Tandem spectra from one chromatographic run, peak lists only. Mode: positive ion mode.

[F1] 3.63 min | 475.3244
#M/Z | RelativeIntensity
131.001 | 8
148.046 | 8
149.012 | 10
217.076 | 7
221.090 | 10
255.975 | 10
282.132 | 7
287.018 | 10
292.997 | 8
299.016 | 16
302.149 | 7
304.923 | 9
313.188 | 12
321.054 | 8
321.193 | 9
329.147 | 12
358.790 | 8
364.047 | 9
368.980 | 8
380.990 | 12
381.925 | 7
382.878 | 7
382.925 | 7
413.177 | 8
413.254 | 10
456.045 | 9
457.205 | 7
475.323 | 100

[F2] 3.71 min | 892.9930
#M/Z | RelativeIntensity
156.012 | 27
249.974 | 17
285.021 | 75
286.018 | 51
287.014 | 60
307.002 | 85
308.010 | 25
308.993 | 27
328.981 | 56
358.993 | 24
377.005 | 25
405.979 | 17
481.964 | 17
483.984 | 53
484.980 | 22
486.483 | 18
606.978 | 44
607.983 | 21
608.977 | 34
609.984 | 32
624.995 | 100
625.995 | 53
626.987 | 46
627.989 | 20
628.983 | 31
646.969 | 24
647.984 | 32
648.981 | 22

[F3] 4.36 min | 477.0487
#M/Z | RelativeIntensity
117.849 | 12
131.008 | 7
156.013 | 8
217.137 | 8
226.161 | 8
232.125 | 7
233.997 | 8
256.210 | 9
289.264 | 8
301.347 | 9
330.052 | 8
330.388 | 11
333.997 | 7
339.062 | 8
352.017 | 7
367.042 | 45
385.047 | 100
385.109 | 10
386.045 | 14
386.127 | 8
403.019 | 9
404.054 | 7
405.005 | 9
405.245 | 12
421.023 | 10
421.150 | 8
455.891 | 8
470.272 | 7

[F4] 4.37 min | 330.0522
#M/Z | RelativeIntensity
64.000 | 27
92.048 | 43
102.985 | 34
108.044 | 100
112.989 | 25
113.933 | 32
115.958 | 43
123.044 | 28
129.995 | 38
130.999 | 26
154.058 | 41
156.010 | 72
156.073 | 33
156.102 | 34
157.067 | 34
205.097 | 28
212.038 | 30
216.941 | 42
218.008 | 30
230.047 | 26
240.003 | 44
245.097 | 38
270.915 | 33
273.010 | 25
273.063 | 34
290.059 | 54
310.908 | 28
311.080 | 43

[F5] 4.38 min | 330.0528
#M/Z | RelativeIntensity
92.049 | 33
108.044 | 61
115.146 | 22
130.999 | 30
149.014 | 22
154.063 | 23
156.077 | 57
161.046 | 25
164.017 | 22
170.052 | 43
173.012 | 18
173.059 | 18
177.052 | 73
185.041 | 18
209.157 | 31
216.087 | 22
230.041 | 19
232.001 | 21
240.002 | 22
262.012 | 18
267.023 | 30
271.089 | 22
288.062 | 16
311.077 | 100
312.073 | 21
312.122 | 21
321.150 | 21
324.077 | 19

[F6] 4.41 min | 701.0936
#M/Z | RelativeIntensity
94.992 | 10
229.155 | 14
311.076 | 11
333.061 | 54
334.067 | 10
335.066 | 11
336.056 | 11
354.129 | 11
355.041 | 100
356.051 | 13
386.057 | 11
396.894 | 10
400.089 | 13
404.011 | 15
410.035 | 11
420.967 | 10
466.033 | 12
478.896 | 12
505.005 | 11
505.519 | 15
507.071 | 10
515.518 | 19
551.054 | 17
553.549 | 12
569.043 | 11
588.855 | 14
614.153 | 10
643.987 | 10

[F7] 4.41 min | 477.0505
#M/Z | RelativeIntensity
127.050 | 17
130.999 | 15
144.036 | 16
188.109 | 16
198.014 | 18
204.082 | 16
211.033 | 15
267.043 | 20
267.999 | 15
276.967 | 16
305.006 | 14
333.060 | 25
343.415 | 16
347.246 | 15
349.039 | 13
349.089 | 13
352.727 | 16
353.060 | 14
355.038 | 14
357.996 | 15
359.265 | 16
367.037 | 65
376.047 | 16
385.051 | 100
386.037 | 24
386.060 | 13
403.047 | 13
420.087 | 18

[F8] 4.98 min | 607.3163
#M/Z | RelativeIntensity
50.983 | 9
82.943 | 6
117.068 | 9
125.901 | 9
129.072 | 6
175.042 | 8
185.008 | 9
198.991 | 7
204.028 | 6
204.093 | 10
219.953 | 7
233.128 | 15
234.137 | 8
259.912 | 7
260.239 | 6
278.188 | 100
279.197 | 14
281.001 | 7
284.089 | 8
343.964 | 7
402.494 | 6
423.860 | 6
441.952 | 7
454.085 | 9
465.938 | 7
492.949 | 12
506.977 | 6
514.141 | 8

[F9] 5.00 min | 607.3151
#M/Z | RelativeIntensity
105.066 | 11
117.072 | 9
129.072 | 12
164.927 | 10
165.027 | 9
179.081 | 9
181.082 | 10
205.103 | 10
208.964 | 11
219.941 | 10
233.130 | 14
234.135 | 11
249.943 | 9
278.191 | 100
279.194 | 55
283.154 | 11
289.083 | 10
296.984 | 10
312.021 | 10
312.137 | 11
333.954 | 9
376.012 | 13
437.153 | 13
439.013 | 9
442.921 | 10
461.008 | 11
485.041 | 10
504.884 | 10

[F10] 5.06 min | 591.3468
#M/Z | RelativeIntensity
105.068 | 9
115.056 | 11
117.067 | 12
117.994 | 10
151.021 | 9
178.087 | 8
185.939 | 13
192.086 | 18
207.069 | 8
218.108 | 9
233.130 | 10
234.137 | 11
273.940 | 8
278.188 | 100
279.196 | 27
281.164 | 8
386.991 | 9
391.982 | 9
396.161 | 9
399.090 | 9
405.121 | 10
421.978 | 10
422.068 | 9
431.159 | 9
438.866 | 9
472.076 | 9
543.041 | 9
563.271 | 8

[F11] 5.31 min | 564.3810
#M/Z | RelativeIntensity
115.039 | 39
130.999 | 44
151.128 | 40
239.125 | 33
246.915 | 50
262.089 | 40
301.954 | 34
303.937 | 44
304.988 | 39
307.964 | 50
339.985 | 32
345.070 | 38
354.966 | 40
376.875 | 32
376.952 | 34
378.939 | 37
380.837 | 37
386.452 | 34
407.831 | 38
422.980 | 35
428.945 | 45
438.271 | 44
454.029 | 49
457.964 | 34
461.126 | 41
504.999 | 34
514.948 | 36
564.386 | 100

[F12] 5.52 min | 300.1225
#M/Z | RelativeIntensity
75.991 | 6
113.008 | 5
130.070 | 3
130.999 | 5
147.133 | 4
149.134 | 4
156.088 | 4
182.092 | 4
184.112 | 36
185.115 | 15
197.108 | 3
201.972 | 5
206.003 | 3
206.983 | 6
212.106 | 38
213.109 | 9
223.181 | 3
240.100 | 5
241.109 | 5
267.309 | 4
267.797 | 5
268.096 | 100
268.137 | 4
269.098 | 32
269.134 | 6
270.102 | 3
286.107 | 7
287.122 | 4

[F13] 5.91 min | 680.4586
#M/Z | RelativeIntensity
151.013 | 21
172.988 | 27
176.064 | 19
225.871 | 20
355.184 | 18
357.142 | 17
358.876 | 21
412.978 | 21
424.240 | 19
430.231 | 21
434.986 | 19
452.942 | 22
459.080 | 20
459.941 | 22
477.882 | 21
497.000 | 19
499.729 | 26
514.957 | 19
528.982 | 25
530.318 | 19
551.316 | 18
573.257 | 19
575.186 | 21
633.365 | 19
662.167 | 26
663.452 | 18
671.294 | 20
680.462 | 100

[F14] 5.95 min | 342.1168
#M/Z | RelativeIntensity
158.101 | 4
184.111 | 3
212.103 | 6
236.287 | 4
242.122 | 3
260.043 | 3
262.089 | 3
268.096 | 100
269.098 | 12
270.104 | 5
276.090 | 9
286.107 | 4
294.101 | 5
298.072 | 7
299.066 | 3
300.090 | 3
301.092 | 5
306.104 | 3
314.085 | 17
316.082 | 4
317.090 | 5
319.094 | 16
328.098 | 11
329.040 | 4
333.113 | 21
334.099 | 7
340.140 | 6
342.114 | 16

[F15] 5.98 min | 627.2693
#M/Z | RelativeIntensity
73.102 | 8
139.022 | 7
167.153 | 9
240.110 | 6
245.073 | 8
267.956 | 6
268.095 | 100
269.099 | 21
270.095 | 10
286.107 | 5
287.110 | 7
289.833 | 6
313.132 | 41
314.136 | 34
315.142 | 13
317.292 | 6
337.124 | 6
340.910 | 5
362.118 | 6
392.671 | 6
398.100 | 8
407.069 | 6
408.028 | 7
492.304 | 5
501.134 | 5
516.045 | 6
540.086 | 6
564.117 | 6

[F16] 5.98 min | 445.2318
#M/Z | RelativeIntensity
130.157 | 11
153.065 | 5
203.109 | 8
220.894 | 7
240.065 | 6
245.126 | 5
249.088 | 5
257.083 | 5
268.097 | 100
268.132 | 7
269.098 | 25
276.133 | 6
277.087 | 6
286.109 | 14
289.160 | 6
294.094 | 6
305.075 | 7
308.121 | 6
316.077 | 14
334.092 | 10
336.114 | 10
337.122 | 7
343.053 | 7
398.089 | 17
399.087 | 5
416.108 | 11
416.188 | 6
417.107 | 7

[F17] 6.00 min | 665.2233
#M/Z | RelativeIntensity
107.968 | 6
140.072 | 6
169.132 | 5
184.995 | 5
253.107 | 5
268.050 | 5
268.092 | 8
336.118 | 25
338.831 | 6
342.120 | 14
349.218 | 8
352.093 | 100
353.097 | 18
354.092 | 12
356.252 | 6
360.908 | 7
390.110 | 5
401.126 | 6
406.066 | 5
434.024 | 7
442.882 | 5
487.973 | 5
534.914 | 6
550.166 | 6
557.957 | 7
564.508 | 6
566.678 | 5
639.357 | 6

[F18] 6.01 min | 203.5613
#M/Z | RelativeIntensity
72.071 | 47
121.030 | 84
129.067 | 66
140.816 | 27
144.992 | 67
153.836 | 76
156.169 | 27
167.076 | 51
168.084 | 47
178.980 | 45
183.107 | 34
184.112 | 100

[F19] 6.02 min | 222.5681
#M/Z | RelativeIntensity
82.981 | 22
88.908 | 29
93.072 | 27
98.980 | 24
99.862 | 28
112.966 | 24
113.974 | 26
119.003 | 30
119.083 | 28
129.074 | 23
130.998 | 28
134.928 | 31
135.046 | 29
147.070 | 24
163.051 | 23
166.909 | 25
167.019 | 25
167.058 | 23
179.061 | 24
180.179 | 24
183.874 | 27
184.109 | 100
185.115 | 59
194.091 | 21
200.106 | 22
207.049 | 24
212.104 | 79
213.106 | 24

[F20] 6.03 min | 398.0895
#M/Z | RelativeIntensity
86.104 | 11
131.001 | 10
165.978 | 9
177.941 | 12
204.932 | 9
212.108 | 13
240.067 | 18
258.080 | 18
259.085 | 10
259.108 | 10
268.095 | 100
276.092 | 23
280.061 | 15
294.102 | 17
298.073 | 35
299.122 | 11
314.094 | 11
316.083 | 26
317.093 | 11
317.133 | 11
319.296 | 8
329.089 | 10
334.096 | 23
336.120 | 30
337.122 | 31
338.132 | 10
343.123 | 9
346.097 | 8

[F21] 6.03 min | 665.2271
#M/Z | RelativeIntensity
186.235 | 14
197.169 | 10
221.010 | 11
246.991 | 11
303.944 | 13
318.916 | 10
336.117 | 40
337.136 | 23
338.046 | 14
351.928 | 11
352.095 | 100
353.096 | 37
354.087 | 11
369.808 | 12
377.999 | 12
392.884 | 14
396.308 | 18
403.040 | 11
450.061 | 10
450.837 | 13
492.300 | 15
496.260 | 14
534.041 | 12
534.911 | 15
549.486 | 12
553.291 | 14
565.421 | 10
591.080 | 10

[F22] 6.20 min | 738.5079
#M/Z | RelativeIntensity
101.062 | 34
152.022 | 26
175.131 | 31
231.063 | 38
297.018 | 23
323.355 | 33
361.170 | 30
414.280 | 29
452.866 | 21
464.806 | 30
478.913 | 31
478.978 | 31
503.987 | 26
509.118 | 27
517.224 | 35
523.037 | 26
530.126 | 25
536.829 | 32
545.941 | 31
547.001 | 29
565.024 | 29
571.891 | 26
614.980 | 22
633.045 | 23
646.010 | 27
656.038 | 26
697.194 | 24
738.510 | 100

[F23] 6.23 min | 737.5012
#M/Z | RelativeIntensity
117.093 | 11
175.136 | 7
203.075 | 6
245.026 | 9
316.170 | 9
319.946 | 7
358.187 | 9
367.224 | 7
377.983 | 7
385.241 | 8
425.850 | 10
434.774 | 7
482.748 | 9
495.454 | 10
495.945 | 9
566.981 | 8
577.973 | 9
592.540 | 8
599.095 | 8
606.935 | 8
618.771 | 7
622.321 | 8
690.010 | 7
696.049 | 7
705.839 | 8
706.716 | 8
710.457 | 9
737.499 | 100

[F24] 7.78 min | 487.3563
#M/Z | RelativeIntensity
98.869 | 7
134.001 | 12
158.967 | 11
162.045 | 6
166.978 | 14
190.961 | 13
207.940 | 10
215.051 | 14
252.994 | 12
256.889 | 7
265.768 | 6
266.974 | 8
283.268 | 12
289.120 | 6
319.080 | 10
327.019 | 12
343.256 | 13
345.228 | 12
368.338 | 8
368.987 | 10
375.156 | 6
387.137 | 7
397.140 | 8
463.273 | 9
485.360 | 9
487.362 | 100

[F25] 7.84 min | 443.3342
#M/Z | RelativeIntensity
77.095 | 10
142.948 | 13
143.083 | 11
149.012 | 14
164.935 | 14
172.135 | 11
181.087 | 7
183.064 | 14
218.053 | 11
279.221 | 6
323.319 | 8
373.038 | 8
373.226 | 13
377.868 | 11
396.217 | 8
401.222 | 8
414.292 | 11
441.436 | 9
443.332 | 100

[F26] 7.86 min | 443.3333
#M/Z | RelativeIntensity
161.817 | 10
175.023 | 7
176.061 | 21
178.961 | 7
192.108 | 9
220.966 | 11
233.126 | 5
246.223 | 12
247.100 | 6
278.872 | 9
283.158 | 10
291.192 | 10
292.017 | 12
311.256 | 9
320.950 | 6
324.332 | 7
333.979 | 13
335.077 | 10
340.323 | 7
352.271 | 5
367.205 | 5
371.120 | 8
383.153 | 8
387.109 | 10
427.263 | 6
435.488 | 6
440.489 | 11
443.333 | 100

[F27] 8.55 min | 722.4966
#M/Z | RelativeIntensity
135.006 | 10
162.012 | 11
189.234 | 11
283.854 | 9
302.965 | 9
308.285 | 9
335.238 | 11
357.086 | 11
359.204 | 15
369.071 | 9
459.051 | 12
495.258 | 8
522.273 | 9
551.335 | 28
557.963 | 10
577.511 | 11
607.387 | 32
608.389 | 19
615.498 | 11
651.094 | 10
663.471 | 9
664.467 | 8
665.451 | 12
666.467 | 9
683.359 | 12
685.440 | 100
686.423 | 8
703.471 | 13

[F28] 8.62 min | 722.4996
#M/Z | RelativeIntensity
107.964 | 14
111.116 | 12
162.052 | 11
176.064 | 10
223.175 | 10
257.150 | 11
286.923 | 12
289.350 | 11
291.236 | 14
371.157 | 12
451.361 | 11
463.200 | 10
484.034 | 11
484.962 | 13
495.271 | 14
517.455 | 11
552.327 | 13
552.506 | 12
577.510 | 17
578.512 | 10
607.389 | 32
608.384 | 12
608.429 | 11
663.450 | 19
684.810 | 10
685.435 | 100
686.429 | 27
704.499 | 10

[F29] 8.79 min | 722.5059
#M/Z | RelativeIntensity
90.975 | 6
140.067 | 5
163.000 | 4
281.137 | 4
283.020 | 4
299.139 | 6
319.022 | 6
345.173 | 5
354.259 | 5
424.313 | 5
439.200 | 9
450.735 | 5
495.268 | 13
496.274 | 7
541.925 | 4
551.326 | 9
561.131 | 4
607.399 | 5
645.731 | 4
647.247 | 5
663.448 | 7
664.472 | 9
665.475 | 5
685.433 | 100
686.436 | 12
719.392 | 5
719.513 | 4
720.490 | 5

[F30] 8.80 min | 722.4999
#M/Z | RelativeIntensity
153.060 | 6
176.072 | 6
179.006 | 5
195.059 | 5
215.144 | 7
229.022 | 5
247.206 | 5
298.909 | 6
439.296 | 5
467.200 | 5
495.256 | 8
550.082 | 5
551.322 | 14
552.325 | 9
577.505 | 7
587.571 | 6
596.927 | 5
600.444 | 6
606.382 | 6
607.395 | 5
609.395 | 7
641.153 | 6
663.438 | 8
685.048 | 5
685.431 | 100
685.552 | 8
686.428 | 16
692.686 | 8

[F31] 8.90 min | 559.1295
#M/Z | RelativeIntensity
80.943 | 8
89.059 | 9
109.101 | 10
117.089 | 8
157.125 | 8
199.025 | 9
199.126 | 9
210.112 | 9
223.056 | 9
224.058 | 8
241.084 | 7
259.153 | 8
285.000 | 9
299.068 | 8
299.263 | 10
357.061 | 7
358.067 | 7
376.096 | 7
401.286 | 9
473.153 | 7
499.489 | 9
510.541 | 10
541.403 | 8
557.305 | 8
557.360 | 10
557.439 | 7
557.532 | 8
559.131 | 100

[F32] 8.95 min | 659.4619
#M/Z | RelativeIntensity
96.922 | 12
175.131 | 10
208.918 | 9
234.186 | 11
242.184 | 13
287.948 | 9
291.229 | 9
298.061 | 10
328.008 | 10
331.213 | 11
386.691 | 10
423.246 | 12
424.986 | 10
438.293 | 11
474.881 | 11
483.274 | 9
495.267 | 23
506.334 | 10
551.331 | 70
551.392 | 13
552.333 | 19
564.500 | 10
607.010 | 11
607.390 | 100
608.399 | 16
650.526 | 9
657.360 | 9
657.397 | 10

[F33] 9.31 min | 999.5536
#M/Z | RelativeIntensity
184.892 | 11
195.779 | 9
291.216 | 8
320.285 | 9
334.292 | 9
336.121 | 13
336.969 | 8
337.014 | 7
337.101 | 100
337.272 | 9
338.113 | 11
338.179 | 8
339.107 | 7
339.257 | 9
340.305 | 9
341.138 | 9
362.210 | 9
465.183 | 9
507.779 | 8
516.746 | 8
544.651 | 8
552.198 | 9
651.408 | 8
674.998 | 8
685.431 | 15
686.451 | 8
687.226 | 8
708.536 | 8

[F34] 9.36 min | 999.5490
#M/Z | RelativeIntensity
91.013 | 18
112.017 | 16
184.886 | 10
215.135 | 12
319.250 | 12
325.338 | 14
333.243 | 11
334.295 | 12
335.211 | 10
336.123 | 12
337.104 | 100
337.158 | 12
337.234 | 10
337.969 | 10
338.104 | 20
340.227 | 10
441.219 | 13
446.743 | 10
480.131 | 10
564.489 | 10
643.783 | 11
685.235 | 11
685.435 | 33
686.432 | 32
686.525 | 14
687.431 | 10
936.947 | 10
997.704 | 11

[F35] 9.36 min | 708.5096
#M/Z | RelativeIntensity
184.892 | 10
239.236 | 10
243.845 | 14
258.114 | 10
307.110 | 11
393.309 | 10
400.244 | 9
427.206 | 11
463.243 | 9
471.356 | 12
495.263 | 44
496.270 | 27
521.125 | 10
551.332 | 60
552.331 | 14
553.329 | 14
553.378 | 10
584.420 | 11
599.530 | 9
607.391 | 100
608.393 | 52
608.472 | 13
609.398 | 11
632.920 | 10
662.500 | 10
663.455 | 48
664.448 | 12
705.443 | 10

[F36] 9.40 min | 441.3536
#M/Z | RelativeIntensity
107.962 | 12
131.120 | 9
184.899 | 10
248.073 | 11
255.206 | 10
275.018 | 8
287.143 | 11
315.147 | 8
341.186 | 8
352.182 | 10
352.683 | 10
357.139 | 10
363.183 | 13
365.657 | 10
383.135 | 5
399.230 | 9
401.283 | 7
403.192 | 9
438.406 | 7
438.506 | 8
439.339 | 10
441.357 | 100

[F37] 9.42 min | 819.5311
#M/Z | RelativeIntensity
90.037 | 10
140.072 | 13
154.103 | 9
154.137 | 11
156.139 | 9
157.083 | 57
158.146 | 11
161.014 | 10
177.123 | 9
184.890 | 9
229.143 | 9
261.167 | 10
329.118 | 12
336.922 | 10
340.771 | 11
378.913 | 11
399.171 | 10
402.797 | 10
446.731 | 10
534.061 | 10
587.120 | 9
660.405 | 9
685.436 | 100
686.440 | 28
686.505 | 9
686.578 | 10
687.432 | 19
759.518 | 11

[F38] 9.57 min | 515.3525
#M/Z | RelativeIntensity
101.066 | 17
133.084 | 12
133.107 | 14
154.080 | 15
161.131 | 22
162.901 | 12
166.096 | 13
171.108 | 15
193.087 | 14
194.075 | 14
267.166 | 12
283.254 | 13
284.266 | 23
299.163 | 12
300.812 | 24
302.014 | 12
323.326 | 14
336.994 | 12
343.130 | 12
367.240 | 15
405.786 | 12
425.187 | 15
465.444 | 15
473.793 | 16
499.489 | 13
512.498 | 12
513.329 | 15
515.354 | 100

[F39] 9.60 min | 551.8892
#M/Z | RelativeIntensity
108.998 | 70
113.131 | 77
115.076 | 72
116.085 | 100
133.087 | 71
175.131 | 71
179.028 | 57
187.902 | 67
223.063 | 75
252.053 | 57
279.281 | 65
283.175 | 79
296.994 | 72
309.173 | 60
327.220 | 82
328.210 | 56
342.777 | 61
369.805 | 59
371.169 | 64
423.884 | 56
457.268 | 79
482.234 | 52
516.475 | 54
518.908 | 57
526.904 | 61
534.764 | 66
538.074 | 56
549.376 | 60

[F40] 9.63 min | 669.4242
#M/Z | RelativeIntensity
87.046 | 34
140.065 | 14
145.085 | 13
175.136 | 13
176.140 | 13
190.925 | 13
195.801 | 18
200.119 | 28
206.137 | 13
227.130 | 13
229.145 | 35
255.123 | 14
258.161 | 14
313.187 | 15
319.228 | 15
348.676 | 13
384.193 | 14
397.262 | 14
415.230 | 14
429.287 | 14
445.396 | 15
466.281 | 15
476.683 | 13
484.376 | 14
649.416 | 14
653.464 | 16
667.447 | 13
669.432 | 100

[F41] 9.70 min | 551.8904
#M/Z | RelativeIntensity
117.093 | 53
122.060 | 82
133.089 | 59
144.075 | 85
149.021 | 55
166.088 | 73
177.111 | 58
188.008 | 65
232.125 | 67
242.846 | 82
260.264 | 58
265.152 | 60
327.140 | 54
355.063 | 54
355.150 | 55
356.372 | 54
377.303 | 64
383.157 | 58
385.177 | 54
385.382 | 54
420.318 | 67
435.151 | 62
435.205 | 60
491.351 | 57
492.224 | 57
503.838 | 82
549.359 | 100
549.681 | 59

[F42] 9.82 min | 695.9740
#M/Z | RelativeIntensity
87.044 | 61
97.919 | 30
117.092 | 34
133.089 | 32
190.900 | 49
200.119 | 100
201.120 | 37
203.124 | 41
229.146 | 36
244.175 | 42
261.172 | 86
265.259 | 31
284.702 | 35
372.240 | 35
415.277 | 35
417.142 | 35
487.329 | 32
533.469 | 33
551.518 | 31
552.500 | 46
577.505 | 44
577.545 | 30
663.482 | 38
664.455 | 33
676.409 | 35
693.466 | 72
693.613 | 52
695.976 | 55

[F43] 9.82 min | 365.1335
#M/Z | RelativeIntensity
59.993 | 60
90.973 | 92
121.087 | 100
167.146 | 90
193.121 | 87
208.996 | 75
308.865 | 58
309.183 | 92
346.176 | 90
363.160 | 44

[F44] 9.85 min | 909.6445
#M/Z | RelativeIntensity
87.041 | 22
90.080 | 12
118.096 | 13
133.086 | 14
157.120 | 17
173.135 | 14
200.126 | 16
207.911 | 13
221.140 | 12
242.285 | 26
251.132 | 14
251.176 | 13
265.139 | 12
413.258 | 19
439.164 | 14
505.256 | 12
551.329 | 12
561.015 | 14
563.339 | 13
575.508 | 12
668.851 | 12
720.941 | 13
738.501 | 14
870.389 | 15
906.424 | 12
906.627 | 14
907.604 | 12
909.644 | 100

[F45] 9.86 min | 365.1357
#M/Z | RelativeIntensity
60.037 | 34
162.052 | 56
166.168 | 97
173.133 | 57
183.187 | 83
193.151 | 51
198.918 | 65
199.963 | 43
237.046 | 64
274.215 | 60
303.231 | 100
324.325 | 77
324.364 | 69
347.301 | 34
349.319 | 100
363.164 | 42

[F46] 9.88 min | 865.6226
#M/Z | RelativeIntensity
115.082 | 9
117.085 | 12
133.087 | 19
176.143 | 15
181.114 | 9
200.170 | 13
205.097 | 11
223.895 | 13
237.208 | 9
242.841 | 11
285.820 | 9
291.212 | 9
309.191 | 9
313.075 | 11
313.216 | 11
371.147 | 12
388.342 | 9
400.956 | 14
467.205 | 9
474.339 | 12
492.958 | 12
496.420 | 10
552.510 | 14
625.466 | 10
695.028 | 10
728.454 | 9
732.914 | 10
865.619 | 100

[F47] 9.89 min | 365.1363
#M/Z | RelativeIntensity
90.979 | 48
109.101 | 71
131.083 | 43
135.002 | 100
141.072 | 54
147.010 | 32
166.152 | 55
167.920 | 41
183.182 | 41
184.182 | 48
227.026 | 33
250.279 | 33
284.843 | 31
294.100 | 28
306.139 | 55
324.325 | 58
325.339 | 48
365.132 | 47

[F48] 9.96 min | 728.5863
#M/Z | RelativeIntensity
89.056 | 13
98.986 | 14
133.087 | 23
142.940 | 13
160.114 | 12
162.052 | 13
164.011 | 13
166.085 | 13
177.109 | 26
183.209 | 11
297.311 | 14
309.191 | 12
337.115 | 11
341.331 | 12
408.068 | 11
441.302 | 13
587.542 | 11
591.555 | 13
661.558 | 12
685.254 | 12
685.435 | 100
685.635 | 11
686.435 | 86
687.209 | 17
687.447 | 46
687.568 | 11
689.525 | 12
726.972 | 12

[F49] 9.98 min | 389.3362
#M/Z | RelativeIntensity
80.947 | 9
84.915 | 15
100.956 | 15
149.021 | 100
156.113 | 11
171.884 | 5
184.981 | 12
216.982 | 15
217.199 | 7
223.089 | 7
269.853 | 9
283.147 | 11
289.326 | 7
306.236 | 7
319.140 | 12
326.337 | 15
341.194 | 9
387.206 | 7
387.246 | 12
387.312 | 8

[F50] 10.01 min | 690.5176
#M/Z | RelativeIntensity
87.044 | 25
115.086 | 59
117.088 | 35
162.055 | 27
165.095 | 33
176.066 | 27
179.914 | 26
233.174 | 26
239.232 | 30
265.248 | 27
318.153 | 28
352.993 | 31
357.140 | 50
361.332 | 29
379.336 | 27
398.344 | 27
413.867 | 26
447.345 | 27
455.233 | 30
551.505 | 37
577.515 | 29
577.582 | 25
676.596 | 30
686.386 | 28
686.435 | 26
687.441 | 28
687.835 | 29
690.521 | 100

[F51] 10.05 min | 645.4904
#M/Z | RelativeIntensity
86.097 | 12
107.973 | 14
115.078 | 13
118.096 | 10
137.105 | 19
176.066 | 10
177.065 | 10
184.890 | 16
205.103 | 14
210.052 | 12
230.979 | 13
275.193 | 12
277.215 | 15
284.182 | 16
309.001 | 13
313.128 | 14
313.262 | 11
321.125 | 11
346.786 | 13
441.274 | 11
559.345 | 10
561.349 | 11
616.203 | 12
626.590 | 11
643.334 | 11
643.388 | 12
643.436 | 18
645.489 | 100

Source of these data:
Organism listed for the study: Homo sapiens
Acquired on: maXis
Preparation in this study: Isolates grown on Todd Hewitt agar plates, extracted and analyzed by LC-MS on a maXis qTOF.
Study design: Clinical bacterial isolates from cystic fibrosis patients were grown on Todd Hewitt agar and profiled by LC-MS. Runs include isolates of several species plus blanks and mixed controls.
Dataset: CF Strains Todd Hewitt Agar
